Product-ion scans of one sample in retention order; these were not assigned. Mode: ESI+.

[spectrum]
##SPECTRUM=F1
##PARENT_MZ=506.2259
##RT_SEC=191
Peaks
mz:225.179 ab:18
mz:277.711 ab:9
mz:304.038 ab:34
mz:305.066 ab:18
mz:321.968 ab:36
mz:323.001 ab:42
mz:323.352 ab:46
mz:323.925 ab:36
mz:324.245 ab:32
mz:325.341 ab:16
mz:327.805 ab:18
mz:328.306 ab:8
mz:332.920 ab:11
mz:349.830 ab:9
mz:350.051 ab:24
mz:350.712 ab:100
mz:350.959 ab:32
mz:351.211 ab:17
mz:351.847 ab:14
mz:407.087 ab:17
mz:425.105 ab:16
mz:443.173 ab:16
mz:444.165 ab:11
mz:459.125 ab:20
mz:461.111 ab:17
mz:486.874 ab:9
mz:488.078 ab:10
mz:489.173 ab:32

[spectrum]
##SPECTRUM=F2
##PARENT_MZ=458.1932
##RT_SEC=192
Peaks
mz:180.008 ab:11
mz:193.968 ab:68
mz:209.959 ab:11
mz:211.921 ab:10
mz:254.865 ab:10
mz:255.965 ab:71
mz:257.954 ab:19
mz:259.027 ab:19
mz:273.956 ab:74
mz:274.973 ab:58
mz:276.034 ab:11
mz:277.766 ab:14
mz:291.930 ab:37
mz:294.004 ab:10
mz:295.258 ab:10
mz:330.007 ab:100
mz:331.025 ab:25
mz:341.989 ab:22
mz:343.084 ab:10
mz:383.029 ab:13
mz:395.071 ab:46
mz:396.093 ab:35
mz:400.087 ab:11
mz:401.021 ab:10
mz:438.177 ab:10
mz:439.107 ab:17
mz:440.111 ab:10
mz:441.077 ab:10

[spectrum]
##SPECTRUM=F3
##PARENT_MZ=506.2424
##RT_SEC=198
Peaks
mz:224.990 ab:20
mz:236.068 ab:12
mz:271.709 ab:8
mz:304.021 ab:8
mz:315.054 ab:9
mz:324.718 ab:12
mz:350.786 ab:10
mz:411.049 ab:9
mz:419.204 ab:8
mz:423.211 ab:10
mz:442.109 ab:10
mz:442.984 ab:19
mz:444.128 ab:11
mz:444.493 ab:9
mz:446.002 ab:14
mz:450.835 ab:8
mz:451.088 ab:13
mz:452.002 ab:10
mz:469.067 ab:12
mz:470.031 ab:8
mz:471.102 ab:17
mz:473.246 ab:10
mz:486.567 ab:9
mz:487.696 ab:15
mz:488.883 ab:13
mz:489.188 ab:100
mz:490.058 ab:8
mz:491.052 ab:9

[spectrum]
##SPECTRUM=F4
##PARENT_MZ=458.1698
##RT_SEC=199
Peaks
mz:293.069 ab:8
mz:294.082 ab:11
mz:329.974 ab:9
mz:333.991 ab:6
mz:338.065 ab:12
mz:339.030 ab:6
mz:343.965 ab:6
mz:384.023 ab:6
mz:395.070 ab:100
mz:396.103 ab:24
mz:397.083 ab:7
mz:398.943 ab:6
mz:400.157 ab:23
mz:401.150 ab:11
mz:410.055 ab:7
mz:413.680 ab:7
mz:414.728 ab:10
mz:422.080 ab:11
mz:423.044 ab:9
mz:430.085 ab:11
mz:435.930 ab:6
mz:438.192 ab:12
mz:438.402 ab:10
mz:439.052 ab:17
mz:439.294 ab:7
mz:440.202 ab:17
mz:441.021 ab:13
mz:448.806 ab:10

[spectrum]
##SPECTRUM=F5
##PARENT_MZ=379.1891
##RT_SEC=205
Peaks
mz:157.047 ab:24
mz:159.140 ab:41
mz:194.944 ab:21
mz:199.094 ab:26
mz:207.033 ab:100
mz:230.782 ab:25
mz:234.035 ab:19
mz:235.147 ab:31
mz:253.119 ab:42
mz:263.107 ab:29
mz:267.004 ab:29
mz:272.946 ab:22
mz:275.996 ab:49
mz:279.749 ab:19
mz:282.987 ab:31
mz:289.959 ab:26
mz:293.156 ab:37
mz:295.279 ab:24
mz:314.980 ab:31
mz:328.053 ab:31
mz:341.123 ab:30
mz:342.891 ab:20
mz:351.297 ab:25
mz:356.150 ab:19
mz:359.031 ab:37
mz:360.145 ab:90
mz:361.094 ab:79
mz:362.033 ab:70

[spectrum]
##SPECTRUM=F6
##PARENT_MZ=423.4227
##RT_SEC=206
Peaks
mz:167.196 ab:14
mz:215.057 ab:16
mz:244.928 ab:13
mz:245.958 ab:15
mz:287.038 ab:32
mz:292.069 ab:14
mz:293.039 ab:62
mz:317.986 ab:15
mz:337.120 ab:17
mz:360.114 ab:21
mz:361.060 ab:19
mz:362.107 ab:30
mz:363.055 ab:18
mz:373.135 ab:15
mz:378.147 ab:16
mz:379.088 ab:58
mz:383.709 ab:14
mz:387.247 ab:14
mz:388.032 ab:14
mz:391.143 ab:100
mz:393.112 ab:14
mz:397.211 ab:13
mz:402.180 ab:20
mz:404.116 ab:97
mz:405.185 ab:30
mz:406.092 ab:86
mz:406.982 ab:28
mz:407.238 ab:27

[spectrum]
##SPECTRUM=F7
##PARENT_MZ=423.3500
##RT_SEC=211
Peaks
mz:164.869 ab:10
mz:171.021 ab:12
mz:178.115 ab:15
mz:220.928 ab:11
mz:234.053 ab:8
mz:235.147 ab:9
mz:274.023 ab:8
mz:294.095 ab:10
mz:297.319 ab:17
mz:307.907 ab:9
mz:310.086 ab:9
mz:335.101 ab:12
mz:340.991 ab:12
mz:346.303 ab:12
mz:360.183 ab:14
mz:361.054 ab:29
mz:361.361 ab:12
mz:373.236 ab:8
mz:379.173 ab:52
mz:380.366 ab:12
mz:388.233 ab:20
mz:388.989 ab:9
mz:391.991 ab:11
mz:403.168 ab:21
mz:404.135 ab:70
mz:405.137 ab:30
mz:406.109 ab:100
mz:407.188 ab:25

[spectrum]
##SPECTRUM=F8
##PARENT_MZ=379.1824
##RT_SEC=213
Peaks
mz:157.107 ab:53
mz:195.023 ab:48
mz:197.095 ab:28
mz:201.134 ab:62
mz:251.131 ab:68
mz:252.159 ab:65
mz:256.024 ab:61
mz:260.928 ab:26
mz:261.959 ab:25
mz:275.938 ab:25
mz:295.091 ab:24
mz:303.002 ab:48
mz:317.103 ab:46
mz:328.147 ab:27
mz:332.746 ab:32
mz:339.026 ab:25
mz:342.039 ab:33
mz:343.125 ab:26
mz:345.079 ab:40
mz:345.933 ab:31
mz:347.029 ab:24
mz:347.938 ab:25
mz:355.321 ab:26
mz:359.150 ab:54
mz:360.123 ab:100
mz:361.123 ab:69
mz:361.998 ab:37
mz:362.240 ab:30

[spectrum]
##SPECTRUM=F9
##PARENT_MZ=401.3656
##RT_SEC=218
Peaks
mz:131.038 ab:7
mz:133.082 ab:100
mz:134.110 ab:7
mz:145.091 ab:73
mz:151.064 ab:15
mz:163.116 ab:15
mz:171.026 ab:16
mz:177.033 ab:50
mz:189.043 ab:45
mz:195.080 ab:35
mz:207.053 ab:26
mz:207.239 ab:6
mz:215.077 ab:39
mz:216.109 ab:7
mz:221.082 ab:15
mz:239.095 ab:17
mz:251.088 ab:58
mz:252.045 ab:9
mz:269.032 ab:6
mz:295.087 ab:40
mz:313.126 ab:51
mz:339.141 ab:12
mz:357.155 ab:53
mz:358.136 ab:11
mz:382.081 ab:12
mz:383.167 ab:34
mz:383.906 ab:10
mz:384.232 ab:13

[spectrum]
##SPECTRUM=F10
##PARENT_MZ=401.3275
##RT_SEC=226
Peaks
mz:133.083 ab:100
mz:134.093 ab:6
mz:145.080 ab:58
mz:146.103 ab:9
mz:151.059 ab:12
mz:163.051 ab:16
mz:171.050 ab:16
mz:177.059 ab:40
mz:177.912 ab:9
mz:188.228 ab:6
mz:189.063 ab:34
mz:195.102 ab:35
mz:207.101 ab:31
mz:215.084 ab:28
mz:233.039 ab:11
mz:239.091 ab:14
mz:251.148 ab:48
mz:295.114 ab:26
mz:296.062 ab:6
mz:313.129 ab:44
mz:339.086 ab:15
mz:357.170 ab:78
mz:358.086 ab:7
mz:368.147 ab:5
mz:382.169 ab:6
mz:383.170 ab:34
mz:384.221 ab:10
mz:385.184 ab:9

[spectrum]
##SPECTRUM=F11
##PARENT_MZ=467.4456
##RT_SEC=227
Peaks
mz:277.022 ab:18
mz:291.057 ab:20
mz:304.202 ab:22
mz:307.182 ab:19
mz:308.148 ab:18
mz:325.991 ab:25
mz:349.001 ab:16
mz:361.246 ab:26
mz:379.111 ab:17
mz:405.241 ab:27
mz:405.820 ab:20
mz:406.055 ab:17
mz:409.109 ab:27
mz:409.857 ab:16
mz:421.231 ab:20
mz:423.251 ab:100
mz:424.264 ab:33
mz:427.023 ab:15
mz:433.255 ab:19
mz:436.046 ab:31
mz:444.679 ab:18
mz:447.231 ab:63
mz:448.130 ab:100
mz:449.209 ab:86
mz:450.045 ab:49
mz:450.212 ab:17
mz:451.143 ab:42
mz:457.899 ab:16

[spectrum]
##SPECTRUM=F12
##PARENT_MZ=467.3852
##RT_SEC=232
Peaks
mz:193.053 ab:10
mz:234.022 ab:11
mz:240.022 ab:19
mz:260.991 ab:15
mz:262.022 ab:17
mz:273.047 ab:23
mz:324.085 ab:17
mz:333.959 ab:20
mz:335.177 ab:11
mz:361.090 ab:19
mz:361.247 ab:11
mz:377.653 ab:25
mz:379.065 ab:16
mz:383.273 ab:11
mz:391.990 ab:15
mz:403.084 ab:16
mz:404.928 ab:17
mz:405.217 ab:17
mz:406.152 ab:20
mz:408.940 ab:13
mz:423.117 ab:100
mz:424.209 ab:46
mz:436.022 ab:18
mz:448.088 ab:40
mz:448.990 ab:40
mz:450.213 ab:12
mz:451.223 ab:77
mz:457.824 ab:14

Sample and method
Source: Fungi
Acquired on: amaZon X
Preparation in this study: Crude extracts of fungal strains in pure culture analysed by UPLC-ESI-MS/MS on an amaZon X ion trap.
Study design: Crude extracts of many fungal strains isolated from plant root endosphere were profiled by UPLC-ESI-MS/MS for chemotaxonomy. Each run is a different strain in pure culture.
Setting: root endosphere isolate
Material: crude extract of pure fungal culture
Method: UPLC-ESI-MS/MS, amaZon X
Project: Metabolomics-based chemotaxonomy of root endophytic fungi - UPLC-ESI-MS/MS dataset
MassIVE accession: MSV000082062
